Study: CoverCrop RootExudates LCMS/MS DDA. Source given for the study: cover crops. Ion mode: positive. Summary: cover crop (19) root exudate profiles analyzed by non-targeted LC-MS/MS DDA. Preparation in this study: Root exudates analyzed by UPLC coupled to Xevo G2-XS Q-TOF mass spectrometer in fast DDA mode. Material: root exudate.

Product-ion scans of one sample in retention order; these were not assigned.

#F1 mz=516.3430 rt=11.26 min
# MAJOR, above 50% of base peak
395.1358 339.1860
# MODERATE, 15-50%
370.9318 458.3706 305.1712 304.0780 475.7919 123.1166 401.1101 401.1476 284.2084 497.3427 131.0827 467.2925 427.7196 284.1519 347.1609 376.2320 385.1899 399.0146 405.2079 416.2189 434.3252 168.1467 347.7381 500.2746 177.1152 319.1857

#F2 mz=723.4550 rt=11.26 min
# MAJOR, above 50% of base peak
542.3145 712.0826 555.9223 316.9252 701.9158 684.2153 350.1381 680.3874 447.2271 550.2968 678.0020 249.1696 388.2549 667.4899
# MODERATE, 15-50%
642.4494 208.1030 564.3000 642.1862 720.8677 386.2366 552.3643 641.9659 684.4070 149.1299 204.1344 358.2276 646.4274 345.1185

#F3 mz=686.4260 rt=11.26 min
# MAJOR, above 50% of base peak
147.0900 651.8705 88.0551 404.2800
# MODERATE, 15-50%
85.0250 259.9587 404.2134 571.3831 563.4569 616.4037 207.1787 464.2662 387.2478 98.0605 307.1164 212.1949 409.2809 659.3622 152.0495 216.1780 590.8038 592.8458 643.3652 655.8805 475.2486 440.1342 441.2448 563.2477

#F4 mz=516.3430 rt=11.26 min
# MAJOR, above 50% of base peak
394.1402 371.2911 456.3156 458.2797 395.1466 177.1189 395.1327 342.2441 307.2118 261.0767 227.1423 499.3547
# MODERATE, 15-50%
476.2939 218.1921 205.1337 319.1393 339.2495 428.2615 276.2910 322.0736 411.6810 429.3230 476.2676 121.1026 135.1150 249.2024 482.3680 306.2470

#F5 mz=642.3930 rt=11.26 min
# MAJOR, above 50% of base peak
642.3856
# MODERATE, 15-50%
613.3890 534.7110 580.4443 586.3053 391.2081 386.1935 195.0066 385.1881 443.2090 583.3706 614.4344 602.9717 98.1041 206.1500 94.0628 139.0853 321.1888 375.2098 378.2121 410.7305 112.0719 112.1164 613.8944 73.0807 341.2310 586.2531 212.1277

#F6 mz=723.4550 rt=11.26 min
# MAJOR, above 50% of base peak
481.7536 688.4218 686.9482 179.0421 591.1222
# MODERATE, 15-50%
267.1641 462.3360 294.2231 250.1463 349.2403 566.7893 503.2655 678.3964 133.0927 632.0424 453.8277 518.2417 527.8638 557.3203 614.3520 683.2760 410.0462 458.2852 574.1522 587.3030 616.7786 666.5779 437.0811

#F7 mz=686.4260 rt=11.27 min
# MAJOR, above 50% of base peak
665.1093 626.3857 594.9341 654.3684 457.3217 607.8375 351.2271 427.2579 545.3898 585.3752
# MODERATE, 15-50%
217.1075 587.3981 470.2013 580.3600 428.2461 323.1848 518.2655 112.1078 368.2487 522.6611 668.4186 175.1123 330.1988 391.2427 413.2130 609.1971 264.0545 372.2203

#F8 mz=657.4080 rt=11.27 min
# MAJOR, above 50% of base peak
611.4202 623.1631 512.6256
# MODERATE, 15-50%
469.7753 559.3308 612.2739 276.2335 234.1570 357.0841 147.1218 264.1557 248.0951 434.7244 186.1233 639.3752 537.3707 576.4399 89.0562 333.1909 354.1245 394.2438 596.2927 123.1159 493.2967 621.3020 317.1742 108.0902 265.1104

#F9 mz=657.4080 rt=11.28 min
# MAJOR, above 50% of base peak
424.8764 618.4514 459.2930 514.4736
# MODERATE, 15-50%
518.3136 459.2763 639.3217 198.1445 203.1740 559.2678 617.4302 531.4027 109.0654 520.3071 325.1783 461.9006 305.1359 453.1805 506.1523 547.3432 211.1270 369.1820 378.1791 485.3182 566.7088 293.2416 429.1235 465.2495

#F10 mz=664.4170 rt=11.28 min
# MAJOR, above 50% of base peak
664.4141
# MODERATE, 15-50%
263.1808 385.1890 355.2644 347.1678 627.9597 483.8188 590.3575 519.8112
# MINOR, below 15%
207.1483 139.9161 494.4324 360.2234 636.9250 421.2444 531.9416 627.4037 644.4036 364.2378 393.2325 496.2426 407.3002 464.2867 487.2529 518.8041 522.6824 575.4439 350.7616

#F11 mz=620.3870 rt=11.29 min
# MAJOR, above 50% of base peak
620.3800
# MODERATE, 15-50%
420.2265 357.1628 461.2811 217.1514 599.8761
# MINOR, below 15%
432.2501 546.3546 241.1143 555.8339 262.1917 375.2805 403.8805 420.3458 247.0467 291.2068 308.2715 330.2123 428.2498 440.7566 223.2020 386.1071 562.1833 505.2896 330.9501 385.1879 525.3409 584.8521

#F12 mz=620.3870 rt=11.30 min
# MAJOR, above 50% of base peak
584.3911 429.2840 448.2404 579.2997 208.8946 451.2909 185.1173 345.1942
# MODERATE, 15-50%
515.7875 526.3331 210.1530 317.2050 404.2089 507.3705 490.2065 335.2144 367.2139 554.7360 502.2466 550.3719 591.8909 548.2705 584.4460 138.0945 561.3469 601.8167 607.8434 506.9823

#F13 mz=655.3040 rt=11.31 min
# MAJOR, above 50% of base peak
599.2552 543.1948
# MODERATE, 15-50%
544.1927 600.2493 487.1188
# MINOR, below 15%
103.0797 529.3255 406.0673 600.2671 505.3440 377.3180 637.3819 376.3084 243.1443 407.2159 175.0302 202.1201 248.2055 435.3123 558.2356 603.6863 231.1027 181.0251 324.2075 556.8003 398.2234 234.9842 369.1878

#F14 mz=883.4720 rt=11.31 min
# MAJOR, above 50% of base peak
883.4684
# MINOR, below 15%
699.2396 310.1729 822.9489 741.4315 521.2972 390.2388 203.1388 634.6635 498.9571 580.3606 738.3573 634.3838 653.7823 837.3292 842.5948 852.3972 324.1876 657.9399 716.4550 835.5581 864.5355 789.4375 746.3441 736.8521 764.5457 153.0916 742.3442

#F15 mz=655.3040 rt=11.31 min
# MAJOR, above 50% of base peak
599.2529
# MODERATE, 15-50%
655.3105 600.2608 543.1855
# MINOR, below 15%
369.1898 638.5620 329.1691 263.1290 313.1181 203.1818 369.1714 89.0628 177.0254 605.9052 615.3325 222.1434 574.4382

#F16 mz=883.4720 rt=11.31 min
# MAJOR, above 50% of base peak
883.4689
# MINOR, below 15%
211.1228 763.5225 583.3422 807.6537 801.9660 671.2662 576.7665 551.1342 837.8731 750.4424 866.6019 750.2903 854.4949 547.2789 362.9327 522.1612 687.3903 263.1977 595.8873 827.4722 311.2006 645.1143 707.8559 244.1022 538.2484 130.0836 455.7491

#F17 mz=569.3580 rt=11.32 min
# MAJOR, above 50% of base peak
401.1591 133.0905 121.1082 541.8115 177.0223 529.2891
# MODERATE, 15-50%
399.3154 552.1288 416.8506 467.2543 437.7706 546.8713 123.0505 177.1180 435.1367 551.3135 551.4717 552.3931 265.1763 430.2900 236.1475 286.1997 447.6737 161.1173 354.2765 399.2007 415.1536 421.0646

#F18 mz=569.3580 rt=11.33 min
# MAJOR, above 50% of base peak
137.1431 133.0830 529.2000 133.0896 395.3131 193.1279 525.3640 529.2928 354.1233 554.0991 483.1842 174.1011
# MODERATE, 15-50%
250.0743 189.1665 259.2137 446.9486 527.3357 474.2826 177.1101 258.1202 562.0068 96.9249 119.0817 181.1248 403.2013 460.1572 509.2775 155.1044

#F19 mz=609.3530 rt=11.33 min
# MAJOR, above 50% of base peak
568.2841 463.3176 453.2805 305.1839 457.2521 593.3693 464.2997 535.3521 355.0642 480.3356
# MODERATE, 15-50%
464.3169 179.0880 299.1358 559.5609 463.2926 462.2744 569.2045 104.0436 391.2192 438.8705 565.4433 127.0808 532.0870 179.1136 364.1886 176.9854 291.2120 565.2098

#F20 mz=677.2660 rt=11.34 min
# MAJOR, above 50% of base peak
447.3980 658.4262 371.0687 459.6845
# MODERATE, 15-50%
620.3438 281.1815 582.3608 660.2039 391.3372 195.1110 227.1330 341.2303 115.0788 294.1873 421.1078 453.9557 615.0908 523.2489 643.4506 247.0928 361.2356 519.3149 210.1115 232.2299 460.9884 607.2634 492.2975

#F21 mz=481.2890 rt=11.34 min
# MAJOR, above 50% of base peak
133.0886 441.2983 228.2352 177.1173 89.0577
# MODERATE, 15-50%
400.1992 306.2756 356.2325 392.1362 137.0268 279.2244 115.0744 423.2303 369.1264 445.2355 455.7111 156.0603 236.1003 313.0578 369.1564 370.1487 393.2332 399.2010 408.2790 440.2202 176.1548 307.0835 347.2393

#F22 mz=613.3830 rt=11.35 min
# MAJOR, above 50% of base peak
473.3375 239.2373
# MODERATE, 15-50%
188.1085 372.2685 473.3550 133.0908 89.0662 237.0304 493.7936 472.3572 507.2656 161.0803 157.0840 175.9589 296.9503 295.1929 538.3737 345.1621 221.1687 601.3737 606.9894 187.1203 367.2962 411.2773 448.2786 268.0544 400.3178 510.1647

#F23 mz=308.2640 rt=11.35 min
# MAJOR, above 50% of base peak
95.0869 81.0682 109.1006
# MODERATE, 15-50%
107.0863 69.0686 93.0753 91.0518 123.1255 81.0751 147.1189 77.0406 83.0966 136.0752 151.0813 119.0863 133.1039 79.0580 235.1399 96.0924 100.0732 189.1681 217.2059 93.0674 105.0727
# MINOR, below 15%
133.0656 98.1036 291.2797 122.1091

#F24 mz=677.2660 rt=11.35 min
# MAJOR, above 50% of base peak
621.2340 133.0740 623.3674 474.2336 591.3858 524.3638 157.1075 447.2778 467.3448 623.4536
# MODERATE, 15-50%
144.0732 316.0563 604.2983 133.0598 360.2347 617.3245 408.2233 563.3714 618.3907 594.5748 99.0840 143.1119 211.2094 295.0042 300.0295 546.3485 629.3729 629.8414

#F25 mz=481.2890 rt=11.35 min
# MAJOR, above 50% of base peak
133.0816 122.1049 441.3087 218.0907 312.2034 442.2343 369.1243
# MODERATE, 15-50%
392.2469 313.1773 441.2964 353.1097 199.0315 369.1384 113.0631 121.1037 256.1609 390.2416 119.0478 143.0461 340.2720 341.3265 359.1634 440.2719 339.2508 241.1965 269.2167 90.9796 95.0881

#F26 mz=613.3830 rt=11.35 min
# MAJOR, above 50% of base peak
473.3505 473.3293
# MODERATE, 15-50%
372.1953 346.2018 375.3036 532.2614 513.2486 161.1361 367.2418
# MINOR, below 15%
133.0805 343.2291 542.2355 211.0310 601.8396 477.2463 553.3567 219.1794 300.2012 303.1391 416.2800 507.3047 596.2837 159.1219 265.1780 470.7284 532.9509 609.1908 220.1746

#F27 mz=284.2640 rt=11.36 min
# MAJOR, above 50% of base peak
172.1697
# MODERATE, 15-50%
228.2350
# MINOR, below 15%
187.1348 102.0940 229.2373 267.2238 71.0856 173.1743 165.0741 229.1629 172.1282 201.1724 144.1387 57.0682 119.0919 207.1093 177.0456 203.0584 73.0866 143.0871 166.0766 256.1304 187.1932 60.0451 257.1187 91.0560 139.1087 192.0833

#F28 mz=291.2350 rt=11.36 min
# MAJOR, above 50% of base peak
221.1217 221.1337 95.0873 109.1012 221.1095
# MODERATE, 15-50%
125.1362 264.1642 95.0923 262.1523 125.0368 162.8866 79.0545 251.0929 208.1217 109.1072 124.1233 119.0872 249.1870 179.9986 206.1143 222.1394 95.0810 137.1359 81.0750 100.1063 121.0996 235.1365 249.1537

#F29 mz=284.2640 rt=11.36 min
# MAJOR, above 50% of base peak
172.1706
# MINOR, below 15%
173.1748 228.2267 60.0439 102.0911 239.1546 269.1186 228.2363 256.0444 71.0891 71.0850 257.1244 71.0809

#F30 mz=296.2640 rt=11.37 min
# MAJOR, above 50% of base peak
214.2185
# MODERATE, 15-50%
256.2683
# MINOR, below 15%
88.0753 256.2537 215.2279 105.0734 102.0897

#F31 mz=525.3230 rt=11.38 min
# MAJOR, above 50% of base peak
177.1106 337.1406 404.2242 466.2980 446.7609 353.6888 364.2548 133.0823 79.0590 284.3040
# MODERATE, 15-50%
407.7555 469.1920 485.3174 133.0905 99.0814 283.1706 451.2363 177.1369 312.2042 183.1339 259.1598 159.9923 149.0205 208.1269 269.2505 303.1885 313.3735 321.0661

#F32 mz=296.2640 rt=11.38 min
# MAJOR, above 50% of base peak
214.2161
# MODERATE, 15-50%
214.2255 256.2621
# MINOR, below 15%
215.2199 215.2283 121.1046 165.0423

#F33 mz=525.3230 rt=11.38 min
# MAJOR, above 50% of base peak
256.2618 100.1156 485.2343 284.2932 297.2809 133.0853 480.9802 256.2830 298.0483
# MODERATE, 15-50%
444.1620 302.0816 398.2661 191.1138 269.1152 193.0085 158.1238 182.1340 437.1179 297.3002 412.2147 430.0326 369.8084 217.1793 395.1684 412.9140 508.3514 340.9111 269.2501

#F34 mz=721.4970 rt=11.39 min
# MAJOR, above 50% of base peak
721.5032
# MINOR, below 15%
523.2298 659.5651 377.2383 586.3400 443.2673 520.3210 519.3602 124.1114 576.2903 533.3011 116.0796 686.3927 471.3045 446.3154 519.7451 264.1850 361.2023 369.2999 430.2022 464.0063 476.3551 636.3576 240.1852 424.2488 609.3041 159.9953 527.6346

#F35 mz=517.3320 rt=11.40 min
# MAJOR, above 50% of base peak
477.3117 376.2317 300.8047 380.2688 260.0836 345.2642 347.2750 402.7953 415.0473 119.0867 253.0932 302.2596 418.2369 184.0265 500.3349 145.8745 341.2679 475.1134 498.2195
# MODERATE, 15-50%
124.0882 357.1173 413.2703 456.3293 477.2394 500.1139 481.3416 108.0932 251.0879

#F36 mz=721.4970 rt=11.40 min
# MAJOR, above 50% of base peak
721.5075
# MINOR, below 15%
445.0212 287.1288 713.8954 503.4108 651.4376 329.1816 604.8015 550.3019 178.1785 246.2072 308.2042 682.1644 263.1379 529.3382 583.7237 698.5051 100.1166 251.0667 632.3613 550.3574 680.3539 328.2299 570.3806 602.7734 552.4355 554.2628 253.1955

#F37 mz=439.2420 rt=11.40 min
# MAJOR, above 50% of base peak
327.1451
# MINOR, below 15%
399.2005 281.1407 271.0827 207.0634 328.1546

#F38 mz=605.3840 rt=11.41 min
# MAJOR, above 50% of base peak
605.3802
# MODERATE, 15-50%
571.3342 437.2351 111.0937 273.1099 384.8764 394.2122 435.3011 549.2966 526.3500 364.3067 504.7311 600.9916
# MINOR, below 15%
390.3091 596.7570 444.7573 257.1338 504.2189 279.1537 382.2379 545.2985 551.4399 139.0329 449.6777 588.3288 425.6787 431.2627 488.1180

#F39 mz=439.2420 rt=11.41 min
# MAJOR, above 50% of base peak
327.1417
# MINOR, below 15%
281.1361 271.0765 328.1608 207.0620 328.1443 181.0890 281.1488 253.0789

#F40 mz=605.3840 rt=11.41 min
# MAJOR, above 50% of base peak
605.3785
# MODERATE, 15-50%
587.4015 414.2860 456.1663 588.4277 528.2875 583.4374
# MINOR, below 15%
291.2034 421.2089 477.3436 251.1628 405.0409 503.1589 346.2450 57.0346 518.3248 175.1312 581.4218 64.9781 542.3006 235.1768 294.8708 313.2829 293.2017 421.2946 583.2298 220.1862 390.1638

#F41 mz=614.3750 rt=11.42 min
# MAJOR, above 50% of base peak
614.3669
# MODERATE, 15-50%
555.0984 282.1531 568.3616 395.1401 530.2164 346.1479 186.1391 313.1663 554.3406 286.9264 435.0289 478.7440 554.3901 335.2172 546.4233 412.7083
# MINOR, below 15%
184.0726 488.4167 178.1201 221.0513 331.1995 407.2242 502.2092 578.3613 302.0828 323.1922 475.8003

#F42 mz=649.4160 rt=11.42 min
# MAJOR, above 50% of base peak
649.4203
# MINOR, below 15%
144.0818 563.6306 346.1935 370.2361 388.1825 616.3051 541.0658 606.3870 294.2575 310.3205 333.2058 594.8583 424.1915 464.4206 568.3043 537.2970 603.4816 354.8119 549.3514 165.1310 419.3001 508.7180 565.3580 372.9867 310.2486 632.4670 346.2392

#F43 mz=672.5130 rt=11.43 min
# MAJOR, above 50% of base peak
177.1142 459.2909 133.0880
# MODERATE, 15-50%
89.0621 366.1587 599.2691 131.0700 459.2754 343.2213 345.2810 176.0801 251.0954 205.0706 375.1446 593.7892 391.3022 460.2743 387.1996 643.3449 643.7856 133.0664 629.3792 325.2238 210.1189 214.2285 371.2333 503.1004 648.8147

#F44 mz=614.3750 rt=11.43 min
# MAJOR, above 50% of base peak
556.2937 213.1094 391.1521 415.2641 596.1527 112.1226 299.8058 466.3092 487.3317 578.0090 536.3480 583.7895
# MODERATE, 15-50%
397.3228 397.3060 99.1169 348.0810 417.7034 571.3920 596.4029 220.1101 337.2491 429.1286 211.1332 570.3842 574.8316 443.2313 576.5975 175.0987

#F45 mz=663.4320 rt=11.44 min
# MAJOR, above 50% of base peak
401.1620 422.2263 297.1839 418.3403 582.1641 389.2165 568.2084
# MODERATE, 15-50%
278.1196 518.0291 566.2424 278.1445 100.0398 613.9048 284.1696 249.1263 350.2585 427.0600 429.3221 531.0978 281.2520 284.8960 394.2529 461.3063 213.1648 229.1442 335.2230 533.0690 539.1500

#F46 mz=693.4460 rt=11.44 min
# MAJOR, above 50% of base peak
359.2464 147.1196 605.8328 382.2195 503.1145 676.4856
# MODERATE, 15-50%
574.1903 96.0835 339.2193 649.4322 159.1148 175.1249 585.3776 653.3139 655.1473 675.3729 287.1438 345.2539 531.8193 626.7523 675.9240 679.3510 431.2867 688.1377 135.0729 558.7960 626.7297 637.6974

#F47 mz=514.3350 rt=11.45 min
# MAJOR, above 50% of base peak
117.0886 305.2206 427.3141 168.0979 434.2574 333.1853 80.0551 398.7544 123.0700 271.2322 389.2434 277.1618 370.1701
# MODERATE, 15-50%
189.0909 371.1820 100.0760 310.1768 301.0553 411.2921 456.2885 144.0628 498.1366 314.2101 144.0790 233.1779 319.1909 431.0513 233.1381

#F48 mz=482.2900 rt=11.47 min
# MAJOR, above 50% of base peak
422.0603 283.1765 409.2475 170.1172 95.0949 239.1430
# MODERATE, 15-50%
321.1170 227.1354 425.3122 233.1975 444.0034 441.2678 134.0884 323.0469 425.2895 439.2479 441.3143 345.1741 447.1945 89.0590 133.0845 247.0928 260.1247 340.2200 465.2159 96.9184 156.9752 177.1237

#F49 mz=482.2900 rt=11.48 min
# MAJOR, above 50% of base peak
310.2254 425.2961 283.1678
# MODERATE, 15-50%
441.2902 249.1216 258.1016 249.2400 442.2893 442.3085 190.1280 292.1030 329.1270 258.9728 312.2270 441.2749 283.0341 275.1670 339.2299 428.0606 465.2792 182.1258 221.1411 438.2292 196.0899 280.2218 89.0599 276.1799 425.3346

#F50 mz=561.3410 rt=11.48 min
# MAJOR, above 50% of base peak
397.1385 512.4520 391.0252 525.8530 451.3086 333.1534
# MODERATE, 15-50%
519.2592 531.3217 552.8716 264.1201 467.4488 317.1840 525.3524 211.2095 510.2476 551.9266 481.7254 95.9618 151.0726 166.1035 421.2588 67.0542 194.1944 234.1620 526.3763 299.0995 321.2103 346.2070

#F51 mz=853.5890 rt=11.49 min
# MAJOR, above 50% of base peak
853.5898
# MINOR, below 15%
759.3967 572.0862 520.9728 327.0250 690.3220 531.3806 819.5274 845.5903 846.0067 375.9857 807.4172 835.4490 493.2938 772.9283 822.5031 631.3467 796.3073 552.3248 537.2997 576.2833 639.3260 724.5890 737.5145 306.0893 667.3752 639.7932 760.4977
